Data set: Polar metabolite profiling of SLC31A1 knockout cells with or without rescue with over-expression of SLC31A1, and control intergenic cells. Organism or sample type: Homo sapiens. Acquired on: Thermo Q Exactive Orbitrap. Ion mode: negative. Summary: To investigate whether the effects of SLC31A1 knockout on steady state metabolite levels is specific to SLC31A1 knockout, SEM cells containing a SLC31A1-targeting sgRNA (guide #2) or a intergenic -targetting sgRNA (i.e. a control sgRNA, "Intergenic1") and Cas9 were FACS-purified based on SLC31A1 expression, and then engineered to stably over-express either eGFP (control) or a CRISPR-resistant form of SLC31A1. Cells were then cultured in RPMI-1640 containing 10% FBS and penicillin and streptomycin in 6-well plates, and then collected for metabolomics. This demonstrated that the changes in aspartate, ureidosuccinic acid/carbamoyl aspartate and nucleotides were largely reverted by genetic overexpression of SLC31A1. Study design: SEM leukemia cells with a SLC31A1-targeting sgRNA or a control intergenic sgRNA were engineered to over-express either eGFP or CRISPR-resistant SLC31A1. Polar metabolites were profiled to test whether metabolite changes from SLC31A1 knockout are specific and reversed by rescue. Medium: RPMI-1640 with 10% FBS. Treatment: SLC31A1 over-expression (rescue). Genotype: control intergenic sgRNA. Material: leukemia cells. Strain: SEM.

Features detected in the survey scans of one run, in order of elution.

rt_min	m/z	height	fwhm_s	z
8.80	85.029	3.4e6	13	-
8.80	426.937	3.3e6	10	1
8.80	394.944	3.1e6	3	-
8.80	132.868	3.0e6	32	-
8.80	394.938	2.8e6	6	-
8.80	276.987	2.3e6	6	-
8.80	362.993	2.1e6	8	-
8.80	259.984	1.7e6	3	-
8.80	246.057	1.5e6	13	-
8.80	245.971	1.4e6	13	-
8.80	362.041	1.4e6	5	-
8.80	130.062	1.3e6	8	-
8.80	220.046	1.3e6	10	-
8.80	394.930	1.1e6	6	-
8.80	275.013	1.0e6	23	-
8.80	249.042	8.7e5	3	-
8.80	331.055	7.6e5	4	-
8.80	132.030	6.6e5	16	-
8.80	175.061	5.9e5	17	-
8.80	395.173	5.5e5	8	-
8.80	216.088	5.5e5	16	-
8.80	261.948	5.4e5	5	-
8.80	170.057	5.4e5	10	-
8.80	290.069	5.3e5	11	-
8.80	171.041	5.0e5	14	-
8.80	337.048	4.9e5	6	-
8.82	439.149	1.3e6	10	1
8.82	262.074	6.4e5	13	-
8.83	139.984	4.0e6	10	-
8.83	166.027	3.7e6	8	-
8.83	379.069	1.7e6	10	1
8.83	234.062	1.7e6	11	-
8.83	168.024	1.3e6	10	-
8.83	304.060	9.4e5	8	1
8.83	318.063	9.1e5	8	-
8.83	243.083	9.0e5	10	-
8.83	393.981	7.5e5	6	-
8.83	168.984	6.5e5	25	-
8.83	378.072	5.8e5	8	-
8.83	339.057	5.7e5	4	-
8.83	283.022	4.9e5	7	-
8.83	317.067	4.8e5	6	-
8.85	293.176	1.5e6	19	1
8.85	282.993	1.0e6	6	-
8.85	223.046	8.1e5	12	-
8.85	383.047	7.1e5	6	-
8.85	349.058	6.3e5	6	-
8.85	147.030	3.6e6	22	-
8.85	115.004	3.4e6	27	-
8.85	264.983	3.4e6	6	-
8.85	391.033	2.4e6	7	-
8.85	346.991	2.3e6	5	1
8.85	333.027	2.1e6	10	-
8.85	586.992	1.9e6	3	1
8.85	361.022	1.9e6	5	1
8.85	260.992	1.9e6	10	-
8.85	277.943	1.7e6	25	-
8.85	292.084	1.6e6	4	-
8.85	378.036	1.3e6	6	-
8.85	173.009	1.1e6	24	-
8.85	360.971	1.1e6	8	-
8.85	201.040	8.8e5	17	-
8.85	165.030	8.6e5	8	-
8.85	158.847	8.5e5	25	-
8.85	72.943	8.5e5	16	-
8.85	270.013	8.4e5	4	-
8.85	342.960	8.4e5	8	-
8.85	222.062	8.3e5	8	-
8.85	263.986	8.2e5	5	-
8.85	142.998	8.1e5	14	-
8.85	183.006	7.8e5	11	-
8.85	410.960	7.8e5	7	-
8.85	329.153	7.5e5	9	-
8.85	345.995	7.5e5	6	-
8.85	127.004	7.3e5	10	-
8.85	308.990	7.0e5	8	-
8.85	306.064	6.6e5	6	-
8.85	398.955	6.1e5	3	-
8.85	593.959	6.0e5	6	-
8.85	221.047	5.6e5	4	-
8.85	275.041	5.4e5	10	-
8.85	390.037	5.1e5	10	-
8.85	350.053	5.0e5	5	-
8.85	352.027	4.9e5	19	-
8.87	379.032	5.3e6	5	1
8.87	351.037	2.8e6	8	1
8.87	323.042	2.2e6	7	1
8.87	299.024	1.5e6	5	-
8.87	297.095	5.5e5	3	-
8.87	322.046	5.5e5	8	-
8.88	268.018	4.8e6	5	-
8.88	164.836	4.2e6	30	-
8.88	353.089	4.0e6	4	1
8.88	367.032	3.9e6	6	1
8.88	349.022	2.2e6	7	-
8.88	371.046	1.8e6	6	-
8.88	367.069	1.4e6	16	1
8.88	190.040	1.3e6	16	-
8.88	84.009	1.2e6	33	-
8.88	291.016	1.2e6	7	-
8.88	244.987	1.1e6	5	-
8.88	352.093	1.1e6	4	-
8.88	279.016	1.0e6	7	-
8.88	237.061	1.0e6	11	-
8.88	184.986	9.5e5	30	-
8.88	169.025	9.0e5	10	-
8.88	336.073	8.2e5	5	-
8.88	247.963	8.1e5	4	-
8.88	395.063	7.6e5	5	-
8.88	100.012	6.6e5	8	-
8.88	275.092	6.5e5	10	-
8.88	271.057	6.2e5	11	-
8.88	303.016	6.2e5	6	-
8.88	321.027	5.9e5	6	-
8.88	331.011	5.8e5	6	-
8.88	348.025	5.8e5	6	-
8.88	295.072	5.4e5	13	-
8.88	352.068	5.1e5	5	-
8.88	305.051	4.8e5	11	-
8.90	364.057	4.8e6	6	-
8.90	443.047	1.3e6	8	1
8.90	325.058	8.8e5	9	-
8.90	442.051	6.9e5	5	-
8.90	263.058	5.1e5	10	-
8.91	308.067	2.7e6	8	-
8.91	383.063	1.9e6	8	1
8.91	306.051	1.6e6	8	-
8.91	199.036	9.3e5	8	-
8.91	366.036	8.7e5	6	-
8.91	350.041	8.2e5	6	-
8.91	323.026	8.0e5	6	-
8.91	165.097	7.2e5	10	-
8.91	357.067	6.9e5	6	-
8.91	556.981	5.6e5	6	-
8.91	448.019	5.5e5	7	-
8.91	295.047	5.5e5	7	-
8.91	651.964	5.3e5	6	-
8.91	216.992	4.8e5	45	-
8.93	334.046	3.9e6	12	-
8.93	336.062	3.3e6	9	-
8.93	264.040	1.8e6	11	1
8.93	291.053	7.7e5	13	-
8.93	222.999	5.9e5	11	-
8.93	368.088	5.2e6	7	-
8.93	418.008	4.6e6	12	1
8.93	341.036	2.9e6	8	-
8.93	138.014	2.8e6	13	-
8.93	359.047	2.6e6	8	1
8.93	345.067	2.5e6	7	1
8.93	72.993	2.3e6	21	-
8.93	165.034	2.2e6	10	-
8.93	327.057	2.2e6	6	1
8.93	274.037	1.3e6	6	-
8.93	196.025	1.2e6	10	-
8.93	139.022	1.2e6	11	-
8.93	137.006	1.1e6	13	-
8.93	165.031	1.0e6	8	-
8.93	373.044	7.8e5	8	-
8.93	135.032	7.3e5	11	-
8.93	169.012	5.7e5	8	-
8.93	436.018	5.6e5	11	-
8.93	127.999	5.5e5	19	-
8.93	664.117	5.0e5	12	-
8.96	422.040	3.2e6	8	1
8.96	201.802	3.0e6	10	-
8.96	171.006	2.3e6	8	-
8.96	339.095	1.9e6	7	-
8.96	331.088	1.9e6	8	-
8.96	193.815	1.4e6	10	-
8.96	422.143	6.9e5	7	-
8.96	138.890	6.9e5	10	-
8.96	100.004	6.6e5	16	-
8.96	338.099	5.1e5	8	-
8.96	402.013	5.1e5	5	-
8.96	112.999	4.9e5	135	-
8.98	318.096	1.1e6	8	-
8.98	513.995	5.2e5	12	-
8.99	339.057	7.4e5	6	-
8.99	353.071	7.1e5	5	-
9.01	88.040	4.1e6	11	-
9.01	396.000	7.3e5	11	1
9.01	92.047	6.5e5	14	-
9.01	264.965	6.3e5	6	-
9.01	255.822	5.3e5	10	-
9.01	257.819	5.3e5	11	-
9.04	512.992	2.5e6	13	-
9.04	391.969	7.6e5	14	1
9.04	409.979	7.2e5	13	1
9.07	355.917	1.7e6	8	1
9.07	346.991	1.4e6	12	1
9.07	297.883	8.0e5	18	-
9.07	366.085	7.7e5	8	1
9.07	472.064	7.1e5	15	-
9.07	381.085	6.5e5	8	1
9.07	377.053	6.2e5	8	1
9.07	663.151	5.0e5	15	-
9.08	486.976	1.1e6	8	1
9.12	295.885	1.0e6	20	-
9.12	192.051	7.5e5	13	-
9.12	243.931	7.4e5	16	-
9.12	198.934	5.7e5	16	-
9.15	168.043	2.9e6	13	-
9.15	309.915	1.1e6	13	1
9.15	360.971	8.3e5	13	1
9.15	96.977	8.2e5	14	-
9.15	282.993	6.3e5	24	-
9.15	264.983	6.2e5	17	-
9.15	335.062	4.8e5	11	-
9.16	235.046	5.5e5	13	-
9.17	342.960	5.6e5	18	-
9.20	346.056	1.9e6	13	1
9.20	279.053	8.7e5	4	-
9.20	430.997	8.6e5	27	1
9.23	727.044	5.5e5	27	-
9.23	143.108	4.9e5	130	-
9.24	321.080	1.9e6	15	-
9.25	130.998	3.9e6	21	1
9.25	165.019	1.4e6	18	-
9.25	215.056	1.3e6	24	-
9.25	121.029	1.1e6	56	-
9.25	119.035	6.2e5	43	-
9.25	199.036	5.7e5	13	-
9.25	199.170	5.4e5	128	-
9.25	333.057	5.3e5	8	-
9.27	662.102	4.4e6	14	1
9.27	257.981	3.3e6	3	1
9.27	364.991	1.9e6	3	1
9.27	494.890	1.2e6	36	1
9.27	307.989	1.1e6	3	-
9.27	625.949	1.1e6	3	1
9.27	308.981	8.2e5	3	-
9.27	593.960	5.7e5	5	-
9.27	503.055	4.9e5	3	-
9.28	128.035	3.9e6	11	-
9.28	127.051	3.0e6	13	-
9.28	540.054	3.0e6	14	1
9.28	292.058	7.0e5	12	-
9.28	321.027	5.0e5	26	-
9.28	245.078	4.9e5	10	-
9.31	215.067	6.3e5	8	-
9.31	787.117	5.8e5	13	-
9.31	141.019	5.5e5	16	-
9.33	218.067	3.7e6	13	1
9.33	252.983	1.2e6	19	-
9.33	217.046	8.7e5	13	-
9.33	125.006	6.8e5	6	-
9.33	296.055	4.9e5	8	-
9.36	339.074	5.1e6	4	-
9.36	138.986	5.0e6	6	-
9.36	426.937	4.2e6	3	1
9.36	350.975	4.2e6	3	-
9.36	353.053	4.0e6	3	1
9.36	309.063	3.8e6	4	-
9.36	229.986	3.1e6	4	-
9.36	503.055	2.7e6	3	1
9.36	335.043	2.5e6	3	1
9.36	337.058	2.5e6	3	-
9.36	155.992	2.3e6	90	-
9.36	279.053	1.9e6	5	-
9.36	276.987	1.8e6	3	-
9.36	255.992	1.7e6	4	-
9.36	260.993	1.7e6	3	-
9.36	166.054	1.6e6	6	-
9.36	625.949	1.5e6	3	1
9.36	410.960	1.4e6	4	-
9.36	110.991	1.3e6	6	-
9.36	416.947	1.3e6	6	-
9.36	519.980	1.2e6	4	1
9.36	181.991	1.2e6	6	-
9.36	330.040	1.1e6	3	1
9.36	593.960	1.0e6	3	-
9.36	245.971	1.0e6	3	-
9.36	96.977	1.0e6	11	-
9.36	362.993	9.6e5	3	-
9.36	122.991	9.3e5	6	-
9.36	107.036	8.8e5	6	-
9.36	277.995	8.6e5	5	-
9.36	323.043	7.9e5	3	-
9.36	420.956	7.3e5	3	-
9.36	203.020	7.1e5	24	-
9.36	398.956	6.1e5	5	-
9.36	334.046	5.8e5	4	-
9.36	393.981	5.5e5	5	-
9.36	363.037	5.3e5	3	-
9.36	365.975	5.3e5	5	-
9.36	201.981	4.8e5	5	-
9.39	271.004	2.1e6	14	1
9.39	249.022	1.4e6	11	-
9.39	409.099	8.2e5	16	-
9.39	314.965	6.3e5	28	1
9.39	458.081	5.8e5	16	-
9.39	459.090	5.7e5	13	1
9.39	372.971	4.9e5	32	-
9.44	76.970	2.6e6	42	-
9.44	113.036	2.6e6	13	-
9.44	114.020	1.9e6	11	-
9.44	95.980	1.8e6	43	-
9.44	172.958	1.7e6	35	-
9.44	96.977	1.1e6	22	-
9.44	222.043	9.0e5	11	-
9.44	278.043	8.9e5	10	-
9.44	198.954	5.4e5	43	-
9.44	297.972	5.3e5	12	-
9.47	231.062	1.9e6	12	1
9.47	329.124	1.5e6	33	-
9.47	187.025	1.2e6	14	-
9.47	153.028	5.6e5	13	-
9.47	302.099	5.4e5	10	1
9.47	186.004	5.0e5	13	-
9.49	245.030	4.9e5	23	-
9.52	144.066	5.8e5	14	-
9.55	272.883	3.1e6	16	-
9.55	287.982	7.3e5	10	-
9.55	170.046	5.0e5	18	-
9.57	261.073	2.1e6	17	-
9.57	366.988	7.3e5	17	1
9.57	273.883	6.2e5	18	-
9.60	116.928	2.2e6	42	-
9.60	195.906	1.6e6	21	1
9.60	143.915	1.0e6	38	-
9.63	277.943	3.5e6	16	1
9.63	460.960	1.7e6	7	1
9.63	458.902	5.6e5	30	1
9.63	192.911	5.0e5	19	-
9.65	329.902	2.0e6	10	1
9.65	625.949	1.2e6	5	1
9.65	364.991	6.6e5	4	-
9.65	175.025	8.2e5	11	-
9.68	138.019	4.1e6	45	-
9.68	247.046	1.4e6	13	1
9.68	185.986	1.4e6	14	-
9.68	229.046	1.3e6	11	1
9.68	134.047	9.9e5	11	-
9.68	243.062	9.4e5	18	-
9.68	279.036	5.9e5	11	-
9.71	106.996	5.1e6	93	1
9.71	263.041	8.5e5	12	1
9.71	535.027	6.7e5	32	-
9.71	177.040	6.3e5	18	-
9.71	111.009	5.8e5	18	-
9.71	251.041	5.2e5	16	-
9.73	130.051	2.1e6	6	-
9.73	233.030	1.9e6	27	1
9.73	108.004	6.3e5	99	-
9.76	104.035	4.8e6	14	-
9.76	297.912	4.4e6	12	-
9.76	129.019	4.0e6	19	1
9.76	123.999	2.6e6	99	-
9.76	245.971	1.9e6	10	-
9.76	189.040	1.9e6	34	-
9.76	160.025	1.6e6	32	-
9.76	157.050	1.1e6	29	-
9.76	321.046	9.8e5	14	-
9.76	229.958	6.7e5	18	-
9.76	217.071	6.3e5	30	-
9.76	93.035	5.6e5	115	-
9.76	153.030	5.4e5	19	-
9.78	246.062	7.5e5	19	-
9.79	315.081	3.2e6	14	-
9.79	183.970	1.5e6	11	-
9.79	290.052	9.5e5	16	-
9.79	397.114	8.0e5	10	1
9.79	108.042	5.6e5	14	-
9.79	681.214	5.0e5	13	-
9.79	172.061	4.9e5	10	-
9.81	146.039	2.6e6	10	-
9.81	168.028	2.4e6	16	-
9.81	147.043	1.3e6	14	-
9.81	146.038	1.2e6	8	-
9.81	174.032	1.1e6	10	-
9.81	145.998	7.1e5	11	-
9.84	152.059	3.7e6	13	-
9.87	78.959	3.0e6	16	-
9.87	146.052	2.7e6	13	-
9.87	146.040	2.6e6	14	-
9.87	146.051	1.8e6	10	-
9.87	156.030	1.6e6	14	-
9.87	154.027	1.4e6	14	-
9.87	695.245	1.1e6	10	1
9.87	146.053	1.0e6	18	-
9.87	659.232	1.0e6	10	-
9.87	201.051	7.8e5	16	-
9.87	146.093	7.7e5	8	-
9.87	842.296	7.5e5	11	-
9.87	114.056	7.1e5	128	-
9.87	175.038	6.7e5	13	-
9.87	146.055	6.6e5	10	-
9.87	167.035	5.3e5	14	-
9.87	228.064	4.8e5	14	-
9.89	218.035	4.1e6	13	1
9.89	134.046	2.8e6	16	-
9.89	114.019	2.5e6	14	-
9.89	122.985	2.5e6	16	-
9.89	280.035	2.2e6	9	1
9.89	152.012	1.9e6	13	-
9.89	174.033	1.3e6	10	-
9.89	95.962	1.0e6	13	-
9.89	112.040	8.1e5	16	-
9.89	427.125	7.0e5	10	1
9.89	277.085	5.2e5	11	1
